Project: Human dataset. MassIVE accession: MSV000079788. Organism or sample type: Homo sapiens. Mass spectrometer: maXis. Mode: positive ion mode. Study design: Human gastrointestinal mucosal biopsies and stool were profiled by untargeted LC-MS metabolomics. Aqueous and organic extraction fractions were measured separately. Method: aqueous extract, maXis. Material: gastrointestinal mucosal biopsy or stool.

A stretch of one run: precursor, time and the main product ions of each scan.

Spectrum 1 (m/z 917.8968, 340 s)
129.1023,631|136.0753,408|169.0969,148|172.1156,382|200.1405,155|212.1019,214|
215.1389,129|217.1356,999|226.1157,175|230.1178,182|245.1326,256|297.1917,249|
325.1836,257|618.3138,137

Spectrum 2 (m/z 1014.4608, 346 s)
120.0800,525|129.1016,751|136.0758,669|167.0785,439|217.1333,396|276.1671,456|
292.0789,692|305.0988,844|329.1470,553|408.1018,467|431.1394,398|465.1279,999|
466.1295,390|468.2350,418

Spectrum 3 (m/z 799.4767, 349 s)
102.0561,185|104.0524,237|110.0708,453|120.0807,999|129.1019,907|136.0759,790|
137.0781,231|159.0768,200|166.0833,307|169.0983,203|185.0899,191|209.0928,188|
292.0775,206|305.1007,195

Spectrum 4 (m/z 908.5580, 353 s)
102.0557,417|129.1015,420|143.0797,403|155.0824,378|173.0918,381|183.0755,999|
201.0864,901|213.0875,318|284.1240,371|302.1322,317|330.1280,496|413.1660,896|
431.1748,325|484.2008,552

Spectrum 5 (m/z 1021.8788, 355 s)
102.0547,276|136.0756,296|173.0907,315|183.0757,557|201.0865,902|272.1239,405|
284.1235,402|330.1281,841|413.1665,999|414.1693,322|431.1722,969|484.2011,913|
485.2054,328|502.2111,376

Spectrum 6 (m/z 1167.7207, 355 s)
183.0744,403|201.0865,704|284.1225,191|330.1274,507|331.1302,149|413.1653,573|
414.1679,231|431.1729,475|432.1725,162|484.1995,999|485.2021,280|502.2149,439|
589.2452,216|628.2542,279

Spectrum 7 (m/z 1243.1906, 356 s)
104.0534,244|136.0761,211|235.0544,198|258.0930,263|292.0746,504|305.0987,545|
357.1755,264|431.1405,447|465.1288,999|467.1233,204|467.2237,269|485.2332,541|
536.1616,612|537.1603,252

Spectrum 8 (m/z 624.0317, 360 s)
477.9874,64|540.0044,138|558.0146,41|622.0289,999

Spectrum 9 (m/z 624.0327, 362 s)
477.9880,48|540.0053,117|558.0157,44|622.0290,999

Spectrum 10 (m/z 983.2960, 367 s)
129.1012,999|136.0753,601|195.1111,262|216.0998,273|243.1322,289|245.0779,269|
251.1560,289|256.1378,321|295.1352,287|346.1573,287|614.9100,280|622.0280,348|
668.3957,235|738.7149,242

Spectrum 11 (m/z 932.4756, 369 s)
110.0728,999|120.0812,614|136.0762,825|166.0853,931|167.0830,803|169.0967,559|
169.1325,579|216.0973,651|256.1302,594|292.0756,671|305.0963,612|357.1753,524|
431.1396,682|465.1248,948

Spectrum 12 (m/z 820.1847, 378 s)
110.0703,530|120.0805,286|129.1014,999|131.0843,170|136.0768,261|143.1175,188|
159.0892,290|167.0824,170|187.0748,257|217.1027,198|226.1186,249|228.1352,177|
316.1254,185|622.0270,237

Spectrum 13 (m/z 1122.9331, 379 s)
110.0712,225|120.0810,999|159.0903,240|201.1048,451|229.1004,679|230.1093,251|
262.1174,248|270.1083,259|341.1440,423|376.1685,753|400.1474,290|489.2518,414|
763.9100,225|972.5041,341

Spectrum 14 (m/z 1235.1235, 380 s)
120.0810,779|153.1024,299|201.1047,891|229.0995,999|233.1646,228|341.1434,718|
376.1679,933|382.1356,245|454.2281,262|461.2526,281|489.2500,590|588.3188,248|
763.9061,251|764.4088,263

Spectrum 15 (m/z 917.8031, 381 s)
120.0800,341|129.1020,999|136.0755,389|169.0946,337|172.1152,309|199.1066,287|
212.1011,225|217.1345,949|223.1092,248|227.1024,221|240.1338,223|243.1306,247|
245.1283,263|270.1418,260

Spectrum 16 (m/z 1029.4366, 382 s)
110.0713,195|120.0810,999|153.1017,175|159.0912,205|191.1183,176|201.1047,331|
217.0815,237|229.0988,490|230.1116,208|270.1075,201|272.1052,176|341.1438,317|
376.1674,517|588.3192,200

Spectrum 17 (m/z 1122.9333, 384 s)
110.0711,211|120.0802,999|129.1036,213|159.0902,265|201.1043,502|217.0822,240|
229.1001,465|230.1113,253|237.1255,220|341.1449,429|358.1700,230|376.1680,595|
489.2529,239|764.4095,256

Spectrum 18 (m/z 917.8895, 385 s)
104.0524,192|120.0799,469|129.1018,999|136.0755,303|159.0906,222|172.1164,361|
212.1022,215|217.1376,791|223.1076,224|226.1212,209|230.1113,303|245.1280,246|
270.1458,307|505.2600,193

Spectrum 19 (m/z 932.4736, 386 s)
120.0797,489|129.1045,617|136.0745,999|167.0834,438|169.0996,459|201.0737,403|
213.0893,538|216.0970,401|230.1122,443|341.1898,408|408.1041,614|431.1411,515|
465.1299,698|466.1302,424

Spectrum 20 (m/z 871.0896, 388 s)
110.0700,187|120.0825,196|129.1013,999|136.0750,359|150.0570,195|171.1113,300|
200.1407,158|217.1340,188|226.1173,224|232.1123,185|240.1396,165|338.2195,202|
396.1345,176|780.8703,203

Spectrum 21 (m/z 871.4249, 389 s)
110.0708,559|115.0868,447|120.0798,679|129.0654,383|129.1016,999|136.0754,870|
157.0984,392|157.1322,467|226.1217,316|227.1023,388|232.1127,318|243.1464,431|
339.1647,347|389.1803,532

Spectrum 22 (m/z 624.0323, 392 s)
477.9882,53|540.0051,109|558.0135,43|622.0292,999

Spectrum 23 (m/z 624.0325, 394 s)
477.9876,51|540.0056,137|622.0298,999

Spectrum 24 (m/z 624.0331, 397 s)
477.9886,44|540.0052,129|558.0149,43|622.0293,999

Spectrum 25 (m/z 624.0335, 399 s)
477.9890,50|540.0054,124|558.0148,46|622.0294,999

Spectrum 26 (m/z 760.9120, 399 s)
110.0719,257|120.0801,206|129.1017,999|130.1051,323|136.0750,320|159.0841,229|
185.0936,258|215.1372,211|217.1363,386|240.1309,388|242.1790,206|245.1337,362|
258.1440,271|466.2490,232

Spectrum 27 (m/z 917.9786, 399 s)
120.0798,287|129.1020,963|136.0746,478|159.0874,253|169.0963,212|172.1131,479|
201.0860,231|212.1009,295|215.1389,331|217.1359,999|227.1041,401|228.1324,240|
270.1426,248|594.2760,232

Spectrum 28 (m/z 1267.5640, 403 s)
110.0706,270|120.0807,999|129.1020,538|136.0732,426|141.0999,315|152.0560,234|
189.1231,233|226.1194,227|284.1216,438|347.1639,357|563.2804,231|585.3114,243|
628.7446,303|656.5894,262

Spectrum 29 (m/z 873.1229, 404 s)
110.0743,215|120.0833,359|129.1047,999|130.0686,218|136.0786,531|159.0951,672|
169.0998,190|183.1535,280|201.0921,254|213.0912,209|500.2470,168|812.4517,197|
812.7792,227|813.1133,245

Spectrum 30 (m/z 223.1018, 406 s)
121.0320,135|149.0276,999|150.0307,116

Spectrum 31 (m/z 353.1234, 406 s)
102.9970,130|112.0016,91|130.0131,97|139.0194,91|149.0275,310|168.0007,130|
177.0069,255|186.0119,339|195.0177,999|204.0223,561|209.0316,97|214.0438,71|
223.0482,102|233.0175,101

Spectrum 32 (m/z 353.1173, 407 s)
121.0063,199|130.0071,224|139.0161,199|149.0249,325|167.9958,123|177.0024,198|
179.0044,141|186.0093,497|195.0139,999|204.0185,316|207.0352,145|209.0295,125|
225.0419,154|233.0185,228

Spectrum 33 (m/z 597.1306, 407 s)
169.1425,109|225.0460,180|245.0746,122|251.0248,297|269.0365,250|281.0507,811|
282.0571,94|287.0566,94|299.0631,999|300.0655,133|317.0717,527|393.0493,239|
517.2809,111|558.0172,120

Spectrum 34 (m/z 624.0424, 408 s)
477.9960,45|540.0147,117|622.0399,999

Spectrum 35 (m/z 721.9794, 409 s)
110.0731,999|120.0827,703|129.1042,992|136.0780,579|141.1043,200|159.0935,433|
166.0625,291|186.1257,201|209.1054,359|209.1409,204|237.1366,354|251.1548,204|
322.1925,195|350.2220,219

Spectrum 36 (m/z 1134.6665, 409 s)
120.0822,470|129.1035,519|136.0760,358|159.0791,189|166.0637,286|213.0934,272|
226.1589,225|231.1027,194|237.1372,999|245.0822,198|284.1277,467|383.2049,194|
415.1727,187|451.2809,250

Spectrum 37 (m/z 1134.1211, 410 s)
110.0745,999|120.0829,519|129.1039,673|136.0785,964|143.0831,391|213.0916,438|
219.1126,297|220.1087,305|226.1205,386|226.1606,320|237.1416,631|284.1306,440|
350.2231,467|451.2822,291

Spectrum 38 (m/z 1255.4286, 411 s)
103.0563,209|110.0758,244|120.0837,999|129.1044,523|136.0798,277|141.1048,221|
189.1279,226|191.1213,213|226.1215,227|284.1270,455|631.8331,267|656.6077,236|
684.6264,225|685.1337,301

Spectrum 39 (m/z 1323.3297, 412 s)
102.0563,408|110.0740,373|120.0808,999|129.1025,596|136.0781,888|141.1059,373|
152.0584,364|183.1500,399|258.1058,380|284.1251,848|397.2075,447|603.8058,356|
684.6323,403|743.7210,349

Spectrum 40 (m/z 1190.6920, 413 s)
120.0827,897|129.1039,765|136.0773,999|183.1512,607|185.0960,570|189.1292,443|
200.1048,374|201.1246,494|231.1256,369|284.1281,434|632.0776,394|632.3314,378|
730.3788,363|804.4127,389

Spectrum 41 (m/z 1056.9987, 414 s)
110.0713,999|116.0710,799|120.0795,580|129.1018,795|195.0866,321|213.0847,419|
216.0979,320|237.1361,271|240.0964,289|258.1041,495|259.0888,271|284.1248,275|
350.2186,293|770.3823,295

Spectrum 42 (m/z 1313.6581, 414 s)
120.0797,999|129.1017,771|136.0744,748|143.1180,267|191.1163,237|200.1051,255|
203.1016,253|216.0942,335|219.1074,372|284.1251,366|343.1582,237|397.2091,239|
678.3472,277|685.1154,270

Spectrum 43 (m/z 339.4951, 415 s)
116.0055,130|131.9300,153|178.9928,117|180.0047,112|204.0225,153|207.0317,117|
209.1277,117|210.1927,140|225.0385,234|226.0457,176|240.2313,999|252.8886,119|
258.1759,113|331.2117,124

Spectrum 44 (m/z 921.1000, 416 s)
120.0806,531|129.1020,508|130.0504,661|136.0739,999|147.0764,944|159.0896,953|
217.1373,682|230.1153,345|244.0922,363|245.0934,645|245.1264,448|246.1433,407|
258.1075,397|344.1620,359

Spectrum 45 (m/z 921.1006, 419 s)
102.0565,310|120.0820,619|129.1023,999|136.0751,435|155.0797,300|172.1149,378|
186.0883,365|212.1033,351|217.1359,612|245.0968,273|245.1302,334|258.1140,289|
314.1727,290|325.1870,412

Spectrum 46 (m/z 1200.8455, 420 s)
114.0543,170|120.0799,392|129.1024,180|199.1064,180|229.0818,383|235.1074,195|
244.0917,999|246.1069,346|319.1961,195|357.1393,581|357.1732,363|358.1427,248|
470.2241,291|571.2694,216

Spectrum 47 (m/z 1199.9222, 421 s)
120.0812,443|129.1020,228|133.0613,171|226.0804,209|227.1031,206|229.0815,284|
244.0917,999|246.1062,393|343.1588,231|357.1387,622|357.1736,251|358.1401,175|
470.2248,283|571.2689,236

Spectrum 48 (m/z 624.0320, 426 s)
477.9879,53|540.0054,135|558.0160,42|622.0289,999

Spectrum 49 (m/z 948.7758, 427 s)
120.0795,669|129.1022,999|130.0635,178|136.0757,290|143.1152,174|155.0817,182|
159.0905,735|201.1208,211|213.0860,213|226.1179,195|226.1544,185|427.1815,211|
809.4293,219|894.4880,175

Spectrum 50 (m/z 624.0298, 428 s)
477.9894,43|540.0049,106|622.0292,999

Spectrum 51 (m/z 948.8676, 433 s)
104.0595,303|110.0705,845|115.0868,291|120.0831,934|129.1017,989|136.0766,575|
159.0918,999|185.1632,299|207.1091,426|213.0857,344|215.1323,366|225.0974,380|
235.1095,383|457.2567,315

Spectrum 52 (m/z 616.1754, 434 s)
498.1513,33|499.1518,21|555.1639,24|557.1609,484|558.1661,145|559.1678,54|
614.1776,79|616.1756,999

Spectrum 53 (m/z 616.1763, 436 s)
498.1489,34|555.1658,33|557.1625,419|558.1661,141|559.1670,26|614.1790,62|
616.1761,999

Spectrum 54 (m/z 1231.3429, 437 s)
120.0789,109|129.1004,180|136.0735,117|187.0544,74|217.1397,62|226.1210,69|
284.1192,84|485.2360,66|571.1721,191|615.1667,999|616.1702,541|617.1771,277|
618.1813,63|1231.3523,383

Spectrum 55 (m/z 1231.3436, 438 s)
120.0819,118|129.0999,83|137.0770,79|498.1510,154|571.1778,191|572.1791,165|
597.1598,61|613.1707,73|615.1679,999|616.1708,635|617.1745,130|649.3515,70|
1229.3384,69|1231.3474,274

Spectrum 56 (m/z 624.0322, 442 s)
477.9883,61|540.0046,113|558.0159,40|622.0293,999

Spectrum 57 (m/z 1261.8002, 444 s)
136.0747,520|183.1490,398|204.1329,829|314.1164,732|326.1700,999|454.2282,668|
525.2669,392|631.3387,425|741.3228,528|794.4036,796|795.4089,394|907.4832,596|
1020.5700,475|1091.6034,573

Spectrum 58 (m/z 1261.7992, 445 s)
120.0813,394|129.1021,390|183.1491,401|204.1342,849|314.1150,694|315.1286,502|
326.1695,999|454.2288,525|525.2642,418|631.3391,446|741.3214,472|794.4017,842|
907.4874,559|1020.5752,391

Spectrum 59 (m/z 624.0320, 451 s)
477.9885,42|540.0051,119|622.0288,999

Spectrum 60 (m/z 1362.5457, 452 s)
120.0809,188|272.1720,150|284.0695,196|302.0795,563|320.0902,376|415.1639,592|
433.1736,392|484.2503,999|485.2520,220|562.2165,297|587.2586,147|644.2806,354|
761.3112,259|772.3369,193

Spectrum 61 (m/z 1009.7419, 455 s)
120.0809,999|129.1010,912|136.0746,846|183.1478,854|185.1287,473|187.1066,410|
204.1337,540|221.1271,402|313.1873,346|314.1199,404|315.1265,472|326.1678,800|
794.4003,469|795.3989,328

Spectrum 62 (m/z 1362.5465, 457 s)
120.0809,282|272.1709,194|284.0689,274|302.0801,687|320.0902,487|415.1635,522|
433.1729,446|484.2504,999|485.2523,224|562.2165,319|587.2567,162|644.2798,440|
761.3116,238|772.3397,227

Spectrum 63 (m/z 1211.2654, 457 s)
120.0799,431|284.0699,372|302.0798,948|320.0904,788|415.1635,838|433.1736,626|
484.2496,999|485.2541,378|562.2144,492|587.2598,231|644.2806,648|645.2833,237|
761.3107,393|772.3380,316

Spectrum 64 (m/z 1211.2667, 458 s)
120.0810,332|272.1709,235|284.0697,311|302.0800,942|320.0905,604|415.1620,789|
433.1736,691|484.2501,999|485.2527,201|562.2149,398|644.2795,584|761.3129,240|
772.3373,272|919.4082,199

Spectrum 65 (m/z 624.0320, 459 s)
477.9878,47|540.0059,120|558.0162,48|622.0297,999

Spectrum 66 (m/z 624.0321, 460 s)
477.9886,51|540.0048,130|558.0148,43|622.0293,999

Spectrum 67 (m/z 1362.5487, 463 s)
120.0816,203|272.1710,208|284.0688,336|302.0800,699|320.0901,446|415.1626,492|
416.1678,166|433.1729,579|484.2493,999|485.2529,302|562.2156,280|587.2574,219|
644.2787,366|772.3383,187

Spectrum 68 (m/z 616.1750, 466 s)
121.1000,30|135.9650,26|242.9921,26|244.9263,28|295.1915,26|470.4612,31|
498.1440,55|499.1522,28|556.1718,34|557.1616,393|558.1637,158|559.1602,42|
614.1788,99|616.1743,999

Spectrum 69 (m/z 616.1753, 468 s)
129.1016,27|155.0852,27|181.0972,27|212.0643,27|213.0757,28|437.1909,31|
556.1688,30|557.1617,405|557.2333,43|558.0082,40|558.1628,112|559.1667,31|
614.1800,70|616.1730,999

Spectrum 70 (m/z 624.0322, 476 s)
477.9890,52|540.0049,134|622.0287,999

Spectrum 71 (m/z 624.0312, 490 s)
477.9882,51|540.0052,121|558.0162,45|622.0294,999

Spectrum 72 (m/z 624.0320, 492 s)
477.9884,49|540.0054,114|558.0148,41|622.0295,999

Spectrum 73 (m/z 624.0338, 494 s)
477.9877,52|540.0052,114|558.0150,45|622.0289,999

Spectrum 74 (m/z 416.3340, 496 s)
103.0409,84|114.0655,72|133.0632,175|139.1145,89|144.1015,197|145.0532,104|
150.1008,81|152.0407,66|219.2155,77|291.0858,72|312.8891,67|339.2487,115|
357.2592,69|416.3354,999

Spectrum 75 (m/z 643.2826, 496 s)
175.1433,140|191.1848,115|226.1564,107|265.0099,179|283.0185,999|286.9881,212|
301.0341,110|329.1567,109|361.2697,250|385.2644,109|474.1118,125|602.0349,159|
641.2723,107|643.2831,166

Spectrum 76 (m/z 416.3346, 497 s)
103.0378,118|120.0937,118|141.9610,118|144.0997,118|145.0553,120|162.8945,121|
165.1347,133|241.8564,118|280.2969,140|308.9564,123|313.2031,280|339.2838,118|
355.1263,123|416.3344,999

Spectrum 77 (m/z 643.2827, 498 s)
265.0105,135|269.2211,115|283.0172,999|284.0177,139|286.9890,160|332.4066,130|
385.2725,255|443.9215,116|461.1855,118|480.9574,118|548.5881,130|602.0223,167|
641.2612,207|643.2818,177

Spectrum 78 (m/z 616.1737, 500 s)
121.0672,134|161.1310,136|283.0199,449|284.0192,155|337.2709,714|338.2705,164|
361.2683,155|439.2188,193|457.2219,207|540.0017,144|557.1591,566|558.1591,150|
601.2721,154|616.1735,999

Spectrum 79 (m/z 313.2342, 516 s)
92.0665,75|152.9464,79|176.9749,117|187.0028,75|191.1793,75|200.1541,92|
212.2390,92|230.0802,79|235.8262,76|272.1481,87|274.9030,76|279.0879,89|
282.2749,88|313.2336,999

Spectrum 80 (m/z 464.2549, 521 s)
95.0866,75|109.1033,53|142.9431,44|224.2345,46|308.3305,999|309.3335,270|
329.2045,56|330.3116,330|331.3163,88|344.3057,70|348.3258,91|366.2800,58|
464.2513,45

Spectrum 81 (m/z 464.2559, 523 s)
95.0858,75|129.1412,46|156.1788,51|226.8264,48|308.3306,999|308.3747,48|
309.3321,332|330.3101,253|331.3164,116|344.3025,101|346.3064,62|348.3237,195|
349.3294,48|464.2554,134

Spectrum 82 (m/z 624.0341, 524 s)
477.9883,46|540.0049,109|622.0287,999

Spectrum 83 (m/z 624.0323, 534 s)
477.9872,53|540.0049,120|558.0153,43|622.0289,999

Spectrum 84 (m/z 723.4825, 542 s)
120.0789,129|121.0847,107|129.1028,194|130.0645,164|184.0717,142|199.0728,110|
258.1535,112|287.0437,146|330.6548,115|355.1207,112|451.7159,109|489.2888,138|
622.0518,120|723.4821,999

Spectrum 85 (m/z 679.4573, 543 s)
129.1005,50|184.0720,100|238.1274,57|305.3021,53|411.8231,49|419.2136,53|
451.1880,49|484.1799,49|537.9828,49|570.7023,53|620.4631,51|637.2964,65|
655.3062,49|679.4578,999

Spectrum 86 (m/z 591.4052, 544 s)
179.1124,53|180.0714,49|184.0766,59|196.8968,48|208.1114,53|222.1091,49|
224.9204,47|329.0864,46|357.1426,88|391.4562,48|405.1901,62|458.1901,49|
478.3409,50|591.4044,999

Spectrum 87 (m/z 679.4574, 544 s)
120.0815,109|129.1005,189|130.9865,117|167.0405,107|184.0756,147|284.0141,101|
310.7618,103|313.2090,101|320.7006,101|437.8112,101|469.8321,98|615.8718,101|
622.0190,161|679.4587,999

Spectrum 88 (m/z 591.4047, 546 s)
170.1040,73|184.0713,124|212.0527,73|256.9095,72|257.2569,69|261.1227,71|
311.1720,76|313.1985,87|333.2008,89|365.1243,70|479.1631,69|534.1216,77|
569.9951,68|591.4064,999

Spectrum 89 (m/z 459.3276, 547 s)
120.0850,55|127.0961,58|160.9873,49|163.0265,49|201.9806,59|219.0037,55|
238.1059,52|241.0024,52|243.8203,55|295.2106,56|315.8531,50|318.9837,49|
333.1428,53|459.3278,999

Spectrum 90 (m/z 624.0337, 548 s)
477.9886,50|540.0051,126|622.0292,999

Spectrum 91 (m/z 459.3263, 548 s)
97.9933,79|98.9777,86|118.1197,89|124.9095,110|132.9687,72|136.9241,127|
137.0892,79|329.1964,105|343.2280,104|351.1503,98|365.8769,92|367.8033,84|
369.1740,103|459.3294,999
